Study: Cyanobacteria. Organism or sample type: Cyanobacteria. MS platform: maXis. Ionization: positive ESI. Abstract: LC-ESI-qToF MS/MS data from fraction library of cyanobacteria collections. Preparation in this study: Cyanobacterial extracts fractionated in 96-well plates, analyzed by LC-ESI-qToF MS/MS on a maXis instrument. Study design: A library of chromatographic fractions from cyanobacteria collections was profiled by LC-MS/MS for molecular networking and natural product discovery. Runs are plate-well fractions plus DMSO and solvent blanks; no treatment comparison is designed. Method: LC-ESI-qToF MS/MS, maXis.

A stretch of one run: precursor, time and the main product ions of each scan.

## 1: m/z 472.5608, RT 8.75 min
469.367: 14; 469.328: 19; 453.298: 10; 427.271: 10; 375.202: 10; 351.312: 19; 344.224: 12; 333.710: 12; 284.171: 11; 265.259: 12; 207.149: 22; 191.123: 27; 190.122: 100; 189.139: 95; 164.112: 14; 122.098: 13; 109.098: 12; 105.071: 19

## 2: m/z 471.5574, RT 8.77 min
469.372: 19; 468.539: 18; 411.231: 13; 374.209: 16; 355.217: 12; 350.311: 20; 324.355: 12; 317.744: 13; 306.324: 14; 207.148: 22; 191.123: 27; 190.122: 100; 189.139: 32; 153.129: 14; 122.099: 26; 111.058: 13; 105.113: 15; 105.069: 51

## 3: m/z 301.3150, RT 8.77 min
277.260: 21; 276.250: 21; 275.253: 24; 259.254: 21; 258.248: 100; 257.302: 24; 257.250: 63; 255.142: 17; 246.861: 20; 246.077: 22; 241.250: 24; 240.235: 19; 239.237: 25; 239.192: 20; 209.127: 17; 188.178: 24; 122.108: 18; 118.093: 19

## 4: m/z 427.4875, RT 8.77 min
425.265: 78; 406.160: 75; 405.181: 59; 381.355: 83; 369.202: 62; 351.297: 68; 335.206: 76; 333.218: 57; 332.219: 100; 314.091: 71; 312.305: 64; 303.205: 60; 301.191: 59; 296.203: 78; 294.229: 76; 281.227: 70; 226.951: 56; 149.132: 60

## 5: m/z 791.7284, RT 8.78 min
776.651: 78; 691.526: 72; 687.813: 76; 672.524: 74; 624.309: 72; 532.454: 84; 522.541: 88; 493.367: 72; 480.152: 72; 477.039: 100; 453.176: 84; 413.341: 72; 345.115: 78; 338.270: 78; 319.108: 90; 295.189: 71; 191.124: 72; 155.145: 90

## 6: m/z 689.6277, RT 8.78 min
616.416: 50; 615.421: 100; 612.443: 32; 609.439: 64; 569.434: 47; 509.451: 41; 479.236: 33; 450.993: 35; 422.125: 33; 415.289: 32; 397.229: 33; 359.064: 32; 301.217: 31; 267.120: 35; 255.069: 34; 247.080: 37; 229.126: 34; 205.107: 36

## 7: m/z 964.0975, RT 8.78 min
962.339: 6; 948.622: 5; 924.586: 6; 596.718: 6; 551.512: 6; 539.285: 5; 495.383: 11; 494.564: 9; 494.378: 46; 493.516: 6; 493.376: 100; 431.172: 6; 387.744: 6; 349.165: 6; 344.313: 6; 321.159: 8; 276.006: 6; 209.047: 6

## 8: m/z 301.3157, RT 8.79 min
299.106: 7; 282.293: 7; 277.266: 8; 276.261: 24; 275.261: 11; 273.147: 8; 259.253: 12; 259.093: 7; 258.247: 100; 257.247: 31; 240.239: 51; 239.236: 12; 168.159: 7; 131.090: 8; 118.091: 8; 114.135: 8; 113.060: 8; 111.086: 7

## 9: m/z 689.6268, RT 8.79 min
676.328: 29; 671.467: 33; 615.421: 100; 614.528: 28; 573.390: 28; 570.439: 32; 569.435: 46; 536.111: 32; 526.435: 29; 442.786: 28; 413.294: 36; 395.291: 29; 373.163: 29; 311.195: 30; 267.113: 46; 249.167: 30; 203.052: 35; 156.102: 31

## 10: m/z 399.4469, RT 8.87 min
397.733: 100; 397.336: 96; 397.288: 54; 359.147: 62; 357.218: 51; 337.267: 61; 337.136: 69; 335.698: 71; 333.009: 48; 330.931: 58; 329.214: 47; 259.801: 69; 259.262: 64; 220.019: 47; 184.885: 54; 141.953: 48; 137.133: 51; 132.991: 63

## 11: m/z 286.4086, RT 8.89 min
284.291: 77; 271.180: 73; 268.220: 49; 265.966: 44; 265.911: 48; 263.153: 72; 262.070: 43; 261.906: 56; 248.097: 57; 236.121: 51; 231.203: 49; 223.156: 43; 220.937: 100; 215.048: 48; 208.029: 43; 193.118: 44; 116.110: 53

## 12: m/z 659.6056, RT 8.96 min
657.494: 17; 657.368: 15; 641.512: 11; 638.006: 11; 629.225: 13; 618.434: 13; 571.380: 9; 540.429: 39; 539.426: 100; 525.173: 13; 482.388: 12; 481.389: 11; 425.320: 9; 336.178: 11; 318.990: 9; 236.210: 11; 216.178: 9; 158.962: 9

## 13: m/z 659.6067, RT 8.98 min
657.942: 9; 657.361: 17; 621.438: 8; 620.415: 8; 618.430: 8; 579.414: 7; 541.442: 18; 540.431: 52; 539.429: 100; 538.229: 7; 537.222: 7; 497.427: 7; 481.385: 22; 398.292: 7; 336.171: 7; 289.174: 8; 184.987: 7; 151.077: 7

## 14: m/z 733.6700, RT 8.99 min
731.374: 100; 720.533: 59; 703.521: 62; 688.465: 64; 667.170: 89; 615.494: 64; 613.467: 66; 599.188: 64; 587.338: 58; 399.182: 62; 376.278: 59; 365.156: 62; 362.939: 59; 361.178: 59; 255.062: 68; 220.938: 68; 207.212: 74; 177.108: 62

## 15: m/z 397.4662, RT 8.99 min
395.365: 67; 351.230: 23; 339.177: 24; 329.088: 23; 327.226: 100; 313.160: 23; 301.312: 25; 287.264: 28; 247.245: 28; 245.861: 24; 215.182: 41; 203.179: 24; 197.020: 24; 189.017: 34; 159.138: 28; 159.120: 27; 145.100: 43; 133.998: 26

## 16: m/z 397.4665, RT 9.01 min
395.368: 100; 395.323: 10; 395.284: 13; 390.189: 9; 328.236: 14; 327.314: 9; 327.223: 43; 289.303: 12; 287.354: 10; 276.274: 11; 251.070: 9; 221.231: 11; 215.050: 10; 148.110: 9; 145.104: 18; 143.087: 10; 108.090: 9; 105.077: 11

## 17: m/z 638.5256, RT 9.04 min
581.273: 6; 560.231: 9; 559.449: 15; 558.443: 38; 557.439: 100; 554.317: 6; 549.246: 17; 533.241: 9; 532.241: 14; 531.244: 15; 522.254: 7; 515.249: 9; 485.220: 10; 478.259: 8; 430.911: 10; 362.922: 6; 348.885: 7; 293.751: 7

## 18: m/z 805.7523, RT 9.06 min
803.481: 38; 686.522: 81; 685.520: 100; 669.997: 33; 628.487: 33; 586.100: 34; 581.355: 35; 523.585: 36; 406.888: 33; 397.363: 45; 393.194: 51; 388.861: 33; 385.213: 41; 374.124: 36; 362.924: 33; 226.950: 65; 221.000: 36; 140.066: 40

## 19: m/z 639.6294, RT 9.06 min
637.298: 17; 580.774: 6; 569.293: 11; 559.443: 10; 558.442: 60; 557.438: 100; 550.255: 7; 506.226: 7; 480.295: 8; 436.173: 6; 384.869: 6; 362.928: 8; 319.073: 6; 305.164: 6; 211.152: 8; 171.059: 7; 165.076: 7; 158.972: 8

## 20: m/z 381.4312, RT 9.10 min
365.336: 35; 353.198: 27; 339.188: 30; 334.219: 30; 332.217: 26; 329.738: 28; 319.146: 30; 318.791: 32; 275.087: 26; 255.056: 41; 240.233: 27; 239.232: 30; 226.941: 32; 171.082: 27; 109.101: 100; 107.964: 31; 106.949: 28; 95.090: 32

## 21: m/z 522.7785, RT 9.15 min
520.328: 60; 485.358: 56; 456.834: 67; 403.116: 55; 402.249: 56; 385.759: 53; 384.260: 58; 383.745: 58; 372.290: 58; 331.116: 88; 270.315: 100; 245.087: 63; 211.201: 60; 202.892: 63; 201.161: 62; 197.067: 68; 195.134: 56; 184.889: 55

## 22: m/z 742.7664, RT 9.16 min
740.467: 68; 738.519: 52; 726.511: 78; 725.496: 55; 724.499: 87; 676.518: 46; 668.473: 49; 663.517: 48; 488.361: 50; 472.931: 55; 415.181: 47; 374.909: 54; 338.064: 50; 270.987: 50; 260.924: 51; 242.924: 56; 226.944: 100; 158.966: 59

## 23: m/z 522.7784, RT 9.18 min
520.570: 75; 519.456: 64; 519.390: 100; 514.190: 83; 485.375: 81; 455.256: 74; 423.299: 67; 388.853: 65; 386.862: 71; 384.873: 86; 295.195: 65; 270.312: 100; 254.281: 65; 253.881: 74; 251.033: 68; 195.070: 68; 177.049: 71; 127.154: 78

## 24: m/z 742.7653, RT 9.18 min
738.467: 57; 725.496: 92; 724.491: 81; 550.306: 57; 515.084: 60; 513.221: 57; 467.120: 57; 381.307: 82; 372.923: 56; 362.935: 63; 316.096: 70; 280.993: 57; 265.958: 100; 226.953: 58; 200.944: 56; 173.134: 56; 158.963: 66; 136.089: 66

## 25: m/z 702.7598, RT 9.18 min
566.881: 12; 542.469: 19; 541.462: 58; 540.462: 100; 524.465: 10; 523.444: 12; 522.452: 17; 498.910: 13; 375.141: 9; 353.168: 9; 284.265: 9; 248.184: 10; 226.950: 12; 158.965: 10; 156.101: 31; 139.084: 10; 121.085: 9; 93.983: 9

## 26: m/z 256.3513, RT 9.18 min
238.248: 80; 236.045: 64; 219.223: 91; 189.091: 78; 187.139: 78; 129.888: 100; 125.132: 76; 110.100: 75; 99.949: 67; 97.083: 76

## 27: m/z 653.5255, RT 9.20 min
651.466: 10; 650.449: 13; 622.712: 11; 613.397: 15; 581.269: 9; 579.259: 15; 567.251: 17; 566.238: 24; 565.243: 100; 521.249: 13; 504.225: 9; 480.247: 25; 465.232: 26; 314.870: 10; 256.265: 9; 226.948: 18; 211.097: 9; 189.918: 11

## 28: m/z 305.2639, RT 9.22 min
303.171: 71; 303.141: 55; 303.100: 57; 294.023: 81; 280.863: 53; 272.700: 100; 260.115: 63; 184.976: 59; 180.030: 49; 149.024: 53; 133.060: 63; 121.028: 49; 76.876: 91

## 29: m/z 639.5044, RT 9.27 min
637.307: 71; 621.262: 53; 580.266: 42; 579.256: 49; 570.312: 38; 553.288: 70; 552.275: 100; 536.269: 63; 535.267: 89; 508.277: 43; 507.271: 62; 504.242: 43; 503.242: 44; 479.246: 47; 466.231: 42; 465.229: 100; 451.205: 54; 245.237: 39

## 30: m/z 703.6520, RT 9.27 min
701.388: 49; 700.412: 44; 632.493: 47; 566.888: 39; 561.853: 30; 540.459: 100; 532.981: 29; 523.441: 33; 432.924: 29; 430.914: 50; 425.126: 29; 424.827: 31; 365.304: 30; 362.925: 31; 226.951: 49; 175.116: 31; 158.970: 30; 158.085: 34

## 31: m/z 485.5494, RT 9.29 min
483.533: 54; 483.457: 24; 483.266: 41; 482.526: 100; 455.249: 22; 452.832: 22; 443.241: 19; 417.086: 21; 390.959: 20; 368.884: 24; 353.205: 20; 346.876: 20; 319.147: 24; 293.215: 19; 286.689: 23; 234.278: 20; 216.922: 28; 200.950: 28

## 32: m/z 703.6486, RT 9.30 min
701.400: 34; 622.504: 31; 540.464: 100; 522.438: 55; 467.546: 23; 430.909: 45; 409.063: 22; 397.240: 23; 377.074: 30; 362.962: 29; 292.218: 25; 282.279: 25; 275.071: 24; 226.948: 79; 158.966: 42; 156.105: 23; 139.076: 26; 138.089: 23

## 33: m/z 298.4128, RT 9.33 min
296.290: 5; 296.239: 7; 287.701: 8; 284.188: 8; 283.179: 9; 280.087: 6; 270.188: 7; 257.265: 17; 256.868: 7; 256.263: 100; 256.084: 6; 238.256: 6; 198.215: 7; 184.890: 7

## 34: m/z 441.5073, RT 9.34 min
439.358: 49; 439.316: 100; 395.794: 50; 371.154: 49; 356.309: 79; 330.964: 61; 304.967: 54; 286.211: 58; 285.188: 52; 271.141: 51; 227.205: 60; 217.072: 48; 209.139: 76; 195.111: 48; 188.167: 57; 158.962: 45; 154.983: 70; 148.064: 62

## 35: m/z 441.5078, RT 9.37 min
439.238: 87; 432.763: 91; 424.413: 65; 371.265: 64; 327.234: 84; 244.138: 96; 241.135: 80; 239.035: 95; 196.847: 100; 187.145: 67; 187.060: 87; 145.101: 85

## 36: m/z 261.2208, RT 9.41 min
259.277: 100; 259.188: 46; 259.159: 39; 259.100: 65; 241.277: 39; 231.821: 50; 223.100: 34; 174.117: 34; 169.073: 38; 135.134: 44; 131.032: 37

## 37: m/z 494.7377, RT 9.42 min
492.551: 75; 492.260: 34; 492.089: 30; 487.812: 37; 463.776: 33; 455.306: 34; 409.131: 29; 394.307: 35; 338.342: 30; 327.195: 32; 323.223: 34; 309.894: 32; 288.922: 49; 280.267: 36; 242.292: 31; 226.951: 100; 158.962: 86; 71.992: 41

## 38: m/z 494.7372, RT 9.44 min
492.548: 100; 492.303: 39; 469.273: 61; 458.771: 51; 457.132: 38; 455.123: 41; 453.798: 37; 315.156: 40; 289.916: 38; 288.921: 38; 270.300: 39; 242.284: 43; 226.950: 85; 197.087: 51

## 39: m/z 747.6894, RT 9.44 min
744.827: 58; 646.508: 52; 645.476: 71; 628.488: 100; 627.485: 96; 589.569: 64; 404.672: 61; 385.986: 66; 376.935: 56; 332.860: 52; 252.881: 60; 229.195: 53; 226.952: 52; 162.941: 61; 158.967: 60; 155.087: 68; 135.002: 57; 103.054: 65

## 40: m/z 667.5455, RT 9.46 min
665.435: 26; 664.438: 35; 664.112: 12; 641.725: 13; 622.271: 17; 621.288: 12; 566.244: 44; 565.246: 100; 532.329: 12; 493.251: 13; 479.244: 15; 430.915: 13; 317.091: 13; 295.212: 12; 260.115: 12; 226.949: 35; 158.962: 23; 147.000: 12

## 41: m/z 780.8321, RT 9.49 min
778.499: 65; 778.214: 72; 777.659: 61; 761.391: 57; 642.773: 56; 470.363: 52; 420.878: 51; 385.189: 61; 366.343: 56; 365.129: 52; 358.023: 59; 329.036: 56; 295.071: 59; 227.043: 72; 226.953: 100; 200.955: 59; 175.994: 52; 163.157: 70

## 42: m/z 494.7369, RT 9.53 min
493.099: 20; 492.808: 22; 492.553: 44; 492.309: 19; 464.864: 18; 430.464: 19; 429.140: 20; 413.372: 20; 359.195: 23; 346.242: 18; 294.928: 19; 288.918: 19; 270.281: 20; 227.124: 18; 226.950: 100; 158.990: 19; 157.044: 26; 133.087: 18

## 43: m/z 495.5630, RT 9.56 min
495.567: 100; 493.335: 15; 493.281: 14; 492.556: 16; 463.274: 14; 428.724: 11; 380.241: 11; 363.796: 12; 362.922: 17; 356.906: 11; 326.342: 11; 288.926: 19; 270.316: 12; 270.280: 12; 226.953: 22; 192.030: 10; 168.068: 10; 144.134: 10

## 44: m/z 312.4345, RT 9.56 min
310.311: 100; 310.286: 40; 282.122: 46; 269.198: 39; 204.181: 37; 201.859: 40; 201.077: 31; 174.998: 45; 130.115: 35

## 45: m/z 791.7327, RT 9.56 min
789.450: 80; 616.264: 80; 612.510: 78; 495.382: 76; 430.915: 86; 428.279: 90; 398.911: 92; 368.147: 86; 362.927: 88; 357.225: 80; 308.280: 86; 272.217: 100; 236.231: 78; 227.955: 100; 219.128: 84; 184.889: 94; 164.915: 82; 111.039: 84

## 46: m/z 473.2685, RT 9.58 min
471.282: 8; 471.104: 100; 471.050: 5; 470.301: 9; 463.325: 6; 455.338: 5; 404.999: 6; 333.942: 5; 306.916: 6; 268.019: 6; 226.961: 6; 189.134: 9; 173.118: 7; 172.116: 17; 129.148: 5; 128.144: 6; 122.098: 6; 116.053: 30

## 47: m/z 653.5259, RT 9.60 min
635.286: 61; 593.276: 54; 575.264: 69; 566.288: 64; 553.275: 62; 552.272: 92; 551.266: 55; 549.282: 100; 537.255: 49; 535.268: 87; 522.296: 63; 507.271: 53; 504.247: 55; 503.246: 56; 465.224: 59; 451.214: 56; 422.246: 92; 421.241: 60

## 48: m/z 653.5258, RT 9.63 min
651.491: 33; 636.291: 28; 635.286: 52; 620.404: 28; 609.307: 32; 593.282: 40; 579.261: 31; 575.266: 34; 567.282: 30; 566.289: 82; 551.265: 30; 550.286: 33; 549.291: 55; 537.231: 32; 522.295: 32; 503.242: 100; 492.209: 29; 465.224: 47

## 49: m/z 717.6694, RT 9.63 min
715.410: 11; 714.513: 17; 702.601: 10; 636.979: 11; 626.501: 12; 599.477: 13; 598.466: 50; 597.469: 100; 501.267: 13; 487.424: 11; 430.906: 10; 362.936: 20; 356.206: 11; 288.917: 12; 277.107: 10; 233.179: 10; 226.953: 10; 200.946: 11

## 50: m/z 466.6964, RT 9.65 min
464.770: 70; 464.705: 45; 464.353: 37; 464.308: 90; 463.305: 41; 450.497: 44; 343.187: 35; 328.899: 39; 283.172: 40; 273.090: 34; 245.096: 44; 242.283: 100; 226.953: 47; 199.098: 43; 177.110: 33; 172.117: 37; 158.964: 70; 96.092: 48

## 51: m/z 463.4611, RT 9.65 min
453.780: 82; 447.305: 59; 426.267: 67; 403.239: 72; 393.221: 56; 385.305: 85; 242.285: 100; 188.068: 66; 149.024: 88

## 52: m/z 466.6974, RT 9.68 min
464.781: 58; 464.300: 59; 463.788: 44; 463.266: 44; 449.202: 48; 421.278: 37; 420.217: 41; 397.085: 38; 382.176: 37; 378.888: 37; 367.719: 48; 265.962: 100; 226.947: 36; 215.263: 45; 172.109: 39; 156.984: 39; 151.150: 40; 129.988: 62

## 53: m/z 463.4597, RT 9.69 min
461.242: 81; 439.262: 61; 417.123: 58; 393.207: 55; 372.762: 69; 361.889: 73; 288.126: 60; 256.960: 100; 210.115: 69; 199.087: 81; 186.082: 60; 158.962: 66

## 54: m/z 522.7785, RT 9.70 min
520.804: 35; 520.580: 100; 520.355: 38; 519.318: 35; 505.085: 32; 491.272: 32; 490.311: 33; 476.751: 32; 466.690: 35; 464.517: 33; 410.126: 40; 388.847: 45; 381.348: 32; 343.147: 46; 320.866: 44; 272.325: 37; 271.318: 53; 142.939: 50

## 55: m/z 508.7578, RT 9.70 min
507.207: 73; 489.276: 73; 471.109: 77; 469.320: 80; 454.409: 77; 449.217: 84; 439.800: 79; 438.245: 71; 437.242: 80; 352.394: 100; 304.974: 93; 288.927: 73; 287.144: 93; 279.804: 71; 271.318: 73; 256.296: 71; 245.228: 71; 129.098: 82

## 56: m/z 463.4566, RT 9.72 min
461.295: 85; 428.885: 83; 415.207: 65; 367.311: 76; 361.292: 67; 297.988: 72; 292.126: 83; 270.316: 100; 256.957: 96; 243.073: 100; 242.292: 65; 205.010: 83

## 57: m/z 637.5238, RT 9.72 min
635.453: 30; 634.456: 26; 619.292: 42; 610.292: 29; 589.265: 33; 574.241: 33; 569.309: 50; 559.270: 65; 552.329: 27; 529.637: 32; 473.234: 40; 430.913: 100; 362.928: 55; 265.975: 29; 226.949: 73; 210.929: 28; 184.884: 32; 158.962: 45

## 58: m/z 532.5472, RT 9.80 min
530.824: 55; 530.379: 72; 529.873: 89; 529.820: 49; 529.398: 47; 529.322: 51; 521.864: 47; 477.329: 50; 468.389: 50; 465.213: 85; 461.079: 50; 451.803: 46; 381.409: 74; 353.893: 44; 336.259: 43; 276.164: 45; 226.956: 49; 188.107: 100

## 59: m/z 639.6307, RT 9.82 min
637.389: 89; 636.466: 89; 625.361: 75; 621.514: 62; 618.404: 61; 604.915: 61; 601.411: 59; 599.428: 100; 571.331: 58; 569.309: 69; 504.842: 66; 387.281: 62; 321.247: 75; 289.082: 66; 259.249: 58; 190.115: 62; 185.041: 62; 108.079: 85

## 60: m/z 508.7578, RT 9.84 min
506.839: 70; 506.411: 67; 505.426: 73; 499.859: 66; 499.336: 100; 492.560: 64; 492.459: 64; 489.804: 80; 475.483: 96; 474.243: 67; 452.192: 66; 374.889: 67; 373.208: 70; 314.252: 79; 308.899: 64; 284.328: 61; 226.944: 67; 144.074: 73

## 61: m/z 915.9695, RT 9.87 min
913.640: 92; 913.572: 56; 781.618: 60; 740.485: 68; 526.395: 72; 523.595: 54; 503.266: 60; 480.550: 68; 441.153: 65; 430.914: 60; 371.227: 62; 338.972: 53; 283.172: 53; 250.154: 53; 184.176: 69; 172.109: 56; 161.147: 100; 119.087: 55

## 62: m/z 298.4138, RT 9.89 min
296.677: 65; 262.063: 71; 240.224: 82; 233.122: 100; 211.149: 64; 196.127: 84; 169.164: 100; 165.010: 76

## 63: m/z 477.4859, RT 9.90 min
460.281: 50; 438.053: 48; 436.297: 46; 419.777: 43; 361.377: 40; 351.200: 64; 340.296: 44; 339.071: 43; 308.155: 43; 303.107: 56; 270.316: 41; 257.199: 55; 243.942: 51; 228.262: 100; 205.192: 49; 167.988: 47; 133.085: 45; 111.083: 58

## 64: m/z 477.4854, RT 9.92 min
475.367: 88; 474.372: 100; 473.047: 71; 448.278: 93; 392.187: 93; 384.349: 82; 308.263: 68; 296.988: 73; 270.308: 80; 265.155: 91; 243.939: 77; 198.029: 96; 168.076: 68; 166.046: 70; 153.086: 68; 153.052: 73; 141.016: 86; 138.052: 82

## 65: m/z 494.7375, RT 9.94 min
492.549: 68; 492.290: 40; 492.176: 31; 473.787: 33; 463.794: 58; 463.282: 40; 450.991: 39; 437.236: 34; 410.189: 37; 393.291: 35; 362.924: 40; 358.072: 35; 326.335: 35; 270.279: 35; 242.285: 35; 242.248: 45; 226.950: 100; 200.104: 41

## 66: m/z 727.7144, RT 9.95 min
724.463: 67; 704.353: 55; 663.432: 55; 657.369: 57; 572.397: 62; 550.496: 54; 535.264: 53; 412.090: 55; 388.848: 80; 350.182: 90; 287.184: 53; 273.176: 56; 227.205: 57; 198.071: 62; 184.887: 100; 151.030: 55; 147.996: 58; 137.063: 51

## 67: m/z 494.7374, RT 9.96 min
492.805: 38; 492.552: 54; 492.304: 31; 485.230: 37; 455.133: 40; 358.965: 38; 357.157: 33; 318.797: 35; 288.927: 28; 261.062: 35; 256.258: 28; 243.252: 32; 242.254: 34; 226.951: 36; 203.082: 34; 158.962: 100; 156.986: 28; 103.036: 33

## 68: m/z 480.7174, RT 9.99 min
479.160: 93; 478.318: 100; 478.233: 57; 446.796: 98; 441.297: 59; 411.238: 52; 393.161: 51; 311.928: 58; 289.688: 54; 276.154: 49; 254.716: 54; 249.141: 49; 228.268: 48; 197.080: 66; 189.036: 58; 174.030: 75; 159.975: 52; 128.955: 48

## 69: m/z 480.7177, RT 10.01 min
478.778: 18; 478.399: 16; 478.323: 100; 478.260: 20; 477.377: 24; 477.319: 48; 470.783: 19; 465.337: 18; 450.755: 19; 446.275: 20; 441.289: 27; 423.737: 17; 384.908: 20; 296.910: 16; 242.287: 22; 154.159: 16; 133.982: 16; 127.069: 20

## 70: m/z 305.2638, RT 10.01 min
303.201: 46; 303.135: 100; 303.107: 58; 288.160: 40; 261.175: 53; 256.871: 39; 247.167: 51; 238.912: 46; 149.024: 48; 138.973: 43; 109.048: 48

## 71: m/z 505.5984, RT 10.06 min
503.324: 61; 496.309: 64; 484.210: 62; 457.302: 86; 446.116: 71; 437.248: 100; 433.240: 80; 394.224: 73; 388.845: 64; 378.865: 65; 372.989: 68; 371.166: 59; 271.076: 67; 185.887: 68; 185.087: 62; 184.888: 68; 167.005: 77; 133.090: 68

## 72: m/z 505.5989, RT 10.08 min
503.423: 81; 499.862: 77; 466.329: 88; 437.243: 93; 432.846: 100; 320.868: 91; 305.130: 72; 276.161: 75; 270.314: 75; 267.097: 82; 265.100: 82; 252.258: 75; 250.173: 74; 249.107: 79; 239.106: 72; 231.079: 74; 226.947: 74; 184.889: 75

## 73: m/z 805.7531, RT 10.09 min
803.533: 16; 762.370: 12; 708.798: 13; 664.400: 12; 615.484: 11; 498.928: 20; 493.564: 11; 465.221: 12; 430.913: 11; 415.266: 21; 414.271: 29; 413.264: 100; 386.237: 15; 383.212: 11; 302.162: 13; 301.131: 12; 271.076: 13; 226.953: 24

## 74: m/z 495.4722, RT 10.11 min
493.570: 30; 493.441: 19; 492.955: 21; 492.557: 34; 471.807: 19; 424.893: 19; 414.262: 18; 410.195: 18; 362.926: 33; 362.367: 21; 362.303: 18; 328.186: 17; 283.109: 18; 272.289: 21; 226.952: 100; 199.123: 20; 158.965: 22; 146.878: 23
